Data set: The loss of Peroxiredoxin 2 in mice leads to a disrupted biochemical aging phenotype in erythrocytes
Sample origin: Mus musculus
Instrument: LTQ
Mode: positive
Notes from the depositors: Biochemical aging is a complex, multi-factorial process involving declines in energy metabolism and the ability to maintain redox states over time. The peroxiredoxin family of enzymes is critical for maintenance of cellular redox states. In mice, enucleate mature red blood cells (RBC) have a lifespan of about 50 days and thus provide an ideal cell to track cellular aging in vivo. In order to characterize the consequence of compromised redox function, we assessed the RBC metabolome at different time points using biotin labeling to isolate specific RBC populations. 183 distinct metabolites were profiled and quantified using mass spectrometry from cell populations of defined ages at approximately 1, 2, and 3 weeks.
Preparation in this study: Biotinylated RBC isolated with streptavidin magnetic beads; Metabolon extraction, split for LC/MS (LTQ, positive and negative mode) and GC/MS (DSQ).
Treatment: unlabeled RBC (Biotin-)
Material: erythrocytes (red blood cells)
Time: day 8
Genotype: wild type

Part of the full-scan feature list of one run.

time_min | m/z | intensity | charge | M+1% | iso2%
0.75 | 373.2 | 2.2e4 | - | - | -
0.76 | 302.9 | 1.8e4 | - | - | -
0.77 | 394.5 | 6.5e4 | - | - | -
0.77 | 115.2 | 2.6e4 | - | - | -
0.77 | 255.1 | 1.2e4 | - | - | -
0.77 | 510.0 | 1.2e4 | 1 | 34 | 6
0.77 | 244.1 | 3.7e4 | - | - | -
0.77 | 214.2 | 1.4e4 | - | - | -
0.78 | 369.3 | 5.1e4 | - | - | -
0.78 | 345.0 | 4.2e4 | - | - | -
0.78 | 263.1 | 2.8e4 | - | - | -
0.78 | 190.1 | 1.8e4 | - | - | -
0.79 | 326.7 | 1.4e4 | - | - | -
0.79 | 144.2 | 7.3e4 | - | - | -
0.79 | 268.1 | 4.9e4 | - | - | -
0.79 | 184.1 | 3.4e4 | - | - | -
0.79 | 252.1 | 3.3e4 | 1 | 19 | -
0.79 | 556.3 | 1.2e4 | 1 | 29 | -
0.82 | 346.1 | 2.4e4 | 1 | 20 | -
0.82 | 246.1 | 6.1e4 | 1 | 21 | -
0.82 | 306.0 | 2.0e4 | - | - | -
0.83 | 324.2 | 8.5e4 | 1 | 16 | -
0.83 | 262.1 | 1.4e4 | - | - | -
0.83 | 323.4 | 1.2e4 | - | - | -
0.84 | 430.9 | 7.3e4 | 1 | 15 | 6
0.84 | 335.1 | 4.1e4 | 1 | 18 | -
0.84 | 175.1 | 3.9e4 | - | - | -
0.84 | 292.0 | 3.7e4 | - | - | -
0.84 | 271.1 | 1.3e4 | - | - | -
0.84 | 308.9 | 4.0e4 | - | - | -
0.84 | 269.1 | 3.0e4 | - | - | -
0.84 | 330.0 | 1.6e4 | 1 | 34 | -
0.85 | 314.1 | 1.2e4 | - | - | -
0.86 | 293.1 | 1.1e4 | - | - | -
0.87 | 394.4 | 5.2e4 | - | - | -
0.87 | 198.1 | 5.2e4 | - | - | -
0.87 | 177.1 | 4.3e4 | - | - | -
0.88 | 301.1 | 1.1e4 | - | - | -
0.90 | 152.1 | 8.5e4 | - | - | -
0.90 | 157.1 | 3.9e4 | - | - | -
0.90 | 280.1 | 1.1e4 | - | - | -
0.90 | 245.2 | 1.7e4 | - | - | -
0.91 | 234.0 | 2.3e4 | - | - | -
0.92 | 248.1 | 8.1e4 | 1 | 24 | 7
0.95 | 274.1 | 1.9e4 | - | - | -
0.96 | 277.1 | 2.0e4 | - | - | -
0.97 | 231.1 | 7.7e4 | 1 | 17 | -
0.98 | 244.1 | 3.9e4 | - | - | -
0.98 | 216.3 | 1.8e4 | - | - | -
0.98 | 526.9 | 3.6e4 | - | - | -
0.98 | 411.1 | 1.5e4 | - | - | -
0.99 | 162.1 | 5.4e4 | - | - | -
0.99 | 233.2 | 2.0e4 | - | - | -
1.00 | 219.1 | 8.6e4 | 1 | 14 | -
1.00 | 224.0 | 1.9e4 | - | - | -
1.00 | 240.1 | 1.1e4 | - | - | -
1.01 | 484.3 | 4.2e4 | 1 | 29 | 10
1.01 | 218.1 | 1.9e4 | - | - | -
1.01 | 178.0 | 2.0e4 | - | - | -
1.01 | 411.8 | 1.1e4 | 1 | 28 | -
1.02 | 186.1 | 6.1e4 | - | - | -
1.02 | 217.1 | 4.0e4 | - | - | -
1.03 | 130.1 | 4.8e4 | - | - | -
1.04 | 605.8 | 5.8e4 | - | - | -
1.04 | 411.4 | 1.6e4 | 1 | 30 | -
1.06 | 407.2 | 8.0e4 | 1 | 17 | 8
1.06 | 195.1 | 4.1e4 | - | - | -
1.06 | 428.0 | 5.6e4 | 1 | 19 | -
1.08 | 535.2 | 2.6e4 | - | - | -
1.08 | 357.0 | 2.3e4 | 1 | 9 | -
1.09 | 563.7 | 6.7e4 | 1 | 45 | -
1.09 | 230.0 | 4.3e4 | - | - | -
1.09 | 192.1 | 2.4e4 | - | - | -
1.09 | 268.1 | 1.1e4 | - | - | -
1.10 | 158.2 | 5.0e4 | - | - | -
1.10 | 256.1 | 4.1e4 | - | - | -
1.10 | 386.1 | 1.9e4 | 1 | 26 | -
1.10 | 275.9 | 1.9e4 | - | - | -
1.10 | 208.0 | 1.5e4 | - | - | -
1.10 | 226.1 | 6.2e4 | - | - | -
1.10 | 199.1 | 2.9e4 | - | - | -
1.11 | 247.2 | 3.2e4 | - | - | -
1.11 | 108.1 | 1.8e4 | - | - | -
1.11 | 122.3 | 1.5e4 | - | - | -
1.11 | 281.0 | 1.2e4 | - | - | -
1.11 | 371.1 | 1.1e4 | - | - | -
1.12 | 221.9 | 4.3e4 | - | - | -
1.12 | 321.8 | 3.2e4 | - | - | -
1.12 | 280.0 | 1.9e4 | - | - | -
1.12 | 287.0 | 1.5e4 | - | - | -
1.12 | 225.1 | 1.5e4 | - | - | -
1.12 | 365.3 | 1.2e4 | - | - | -
1.12 | 277.5 | 1.2e4 | - | - | -
1.12 | 239.1 | 1.2e4 | - | - | -
1.12 | 546.8 | 7.0e4 | 1 | 53 | 12
1.12 | 303.2 | 5.6e4 | - | - | -
1.12 | 608.0 | 4.8e4 | - | - | -
1.12 | 579.5 | 3.7e4 | - | - | -
1.12 | 175.1 | 3.1e4 | - | - | -
1.12 | 191.2 | 2.3e4 | - | - | -
1.12 | 252.0 | 2.1e4 | - | - | -
1.12 | 243.0 | 1.4e4 | - | - | -
1.12 | 283.1 | 1.4e4 | - | - | -
1.12 | 295.9 | 1.2e4 | - | - | -
1.13 | 213.0 | 5.0e4 | - | - | -
1.13 | 757.6 | 3.8e4 | - | - | -
1.13 | 302.1 | 1.5e4 | - | - | -
1.13 | 266.0 | 1.2e4 | - | - | -
1.13 | 332.9 | 1.1e4 | - | - | -
1.14 | 321.1 | 1.3e4 | - | - | -
1.14 | 176.1 | 1.7e4 | - | - | -
1.14 | 526.9 | 1.1e4 | - | - | -
1.15 | 229.2 | 9.0e4 | - | - | -
1.16 | 290.2 | 3.1e4 | - | - | -
1.16 | 230.2 | 2.6e4 | - | - | -
1.16 | 276.1 | 2.2e4 | - | - | -
1.16 | 392.8 | 1.9e4 | - | - | -
1.16 | 113.3 | 4.5e4 | - | - | -
1.16 | 228.1 | 1.2e4 | - | - | -
1.16 | 670.9 | 1.2e4 | - | - | -
1.16 | 926.2 | 1.2e4 | - | - | -
1.17 | 251.1 | 8.1e4 | - | - | -
1.17 | 700.3 | 1.2e4 | - | - | -
1.18 | 656.0 | 8.4e4 | 1 | 22 | 14
1.18 | 292.2 | 4.4e4 | - | - | -
1.18 | 149.1 | 4.1e4 | - | - | -
1.18 | 259.0 | 4.1e4 | 1 | 19 | 15
1.18 | 443.0 | 3.3e4 | - | - | -
1.18 | 444.7 | 2.3e4 | - | - | -
1.18 | 912.9 | 1.9e4 | 1 | 15 | -
1.18 | 273.1 | 1.5e4 | - | - | -
1.19 | 526.9 | 2.3e4 | - | - | -
1.19 | 126.1 | 2.2e4 | - | - | -
1.19 | 214.1 | 1.6e4 | - | - | -
1.19 | 112.1 | 1.5e4 | - | - | -
1.19 | 239.1 | 1.3e4 | - | - | -
1.19 | 178.1 | 2.3e4 | - | - | -
1.20 | 364.0 | 2.7e4 | 1 | 17 | -
1.20 | 223.9 | 2.5e4 | - | - | -
1.21 | 225.0 | 1.1e4 | - | - | -
1.22 | 428.1 | 3.6e4 | - | - | -
1.22 | 211.0 | 1.6e4 | - | - | -
1.22 | 744.0 | 1.4e4 | - | - | -
1.22 | 111.1 | 1.2e4 | - | - | -
1.23 | 412.1 | 2.0e4 | - | - | -
1.24 | 215.0 | 2.7e4 | - | - | -
1.24 | 697.0 | 1.5e4 | - | - | -
1.24 | 404.2 | 4.8e4 | - | - | -
1.24 | 333.3 | 1.6e4 | - | - | -
1.25 | 247.1 | 2.2e4 | - | - | -
1.25 | 354.1 | 1.2e4 | - | - | -
1.26 | 383.2 | 4.5e4 | 1 | 18 | -
1.26 | 193.0 | 3.6e4 | - | - | -
1.26 | 210.0 | 9.3e4 | - | - | -
1.26 | 205.1 | 3.2e4 | - | - | -
1.26 | 212.1 | 1.8e4 | - | - | -
1.27 | 344.1 | 2.2e4 | - | - | -
1.27 | 165.1 | 2.0e4 | - | - | -
1.27 | 411.3 | 1.3e4 | - | - | -
1.28 | 209.2 | 3.1e4 | - | - | -
1.28 | 344.2 | 2.7e4 | - | - | -
1.28 | 121.1 | 2.5e4 | - | - | -
1.28 | 291.1 | 2.4e4 | - | - | -
1.28 | 160.1 | 2.3e4 | - | - | -
1.28 | 313.1 | 1.7e4 | - | - | -
1.28 | 233.2 | 1.3e4 | - | - | -
1.29 | 195.9 | 6.5e4 | - | - | -
1.29 | 276.1 | 3.7e4 | 1 | 30 | -
1.29 | 237.2 | 1.4e4 | - | - | -
1.29 | 391.1 | 1.3e4 | - | - | -
1.30 | 145.1 | 4.8e4 | - | - | -
1.30 | 606.9 | 2.9e4 | 1 | 40 | -
1.30 | 206.1 | 2.1e4 | - | - | -
1.30 | 216.2 | 1.2e4 | - | - | -
1.30 | 236.0 | 1.1e4 | - | - | -
1.30 | 297.1 | 1.1e4 | - | - | -
1.31 | 241.2 | 8.6e4 | - | - | -
1.31 | 129.1 | 7.6e4 | - | - | -
1.31 | 470.1 | 7.3e4 | 1 | 22 | 10
1.31 | 556.1 | 2.0e4 | 1 | 21 | -
1.31 | 213.1 | 2.0e4 | - | - | -
1.31 | 235.0 | 1.7e4 | - | - | -
1.31 | 237.9 | 1.3e4 | - | - | -
1.31 | 258.9 | 3.7e4 | 1 | 30 | -
1.31 | 278.4 | 3.3e4 | - | - | -
1.31 | 234.1 | 2.9e4 | - | - | -
1.31 | 279.1 | 2.4e4 | - | - | -
1.31 | 336.1 | 2.1e4 | - | - | -
1.31 | 161.1 | 1.6e4 | - | - | -
1.31 | 261.1 | 1.3e4 | - | - | -
1.31 | 220.1 | 1.2e4 | - | - | -
1.32 | 424.1 | 6.1e4 | 1 | 26 | 16
1.32 | 190.1 | 1.9e4 | - | - | -
1.33 | 162.0 | 2.5e4 | - | - | -
1.33 | 198.1 | 5.1e4 | - | - | -
1.33 | 385.1 | 2.1e4 | 1 | 36 | -
1.33 | 315.0 | 1.6e4 | - | - | -
1.34 | 401.5 | 3.2e4 | - | - | -
1.34 | 292.1 | 3.1e4 | - | - | -
1.34 | 262.1 | 2.8e4 | - | - | -
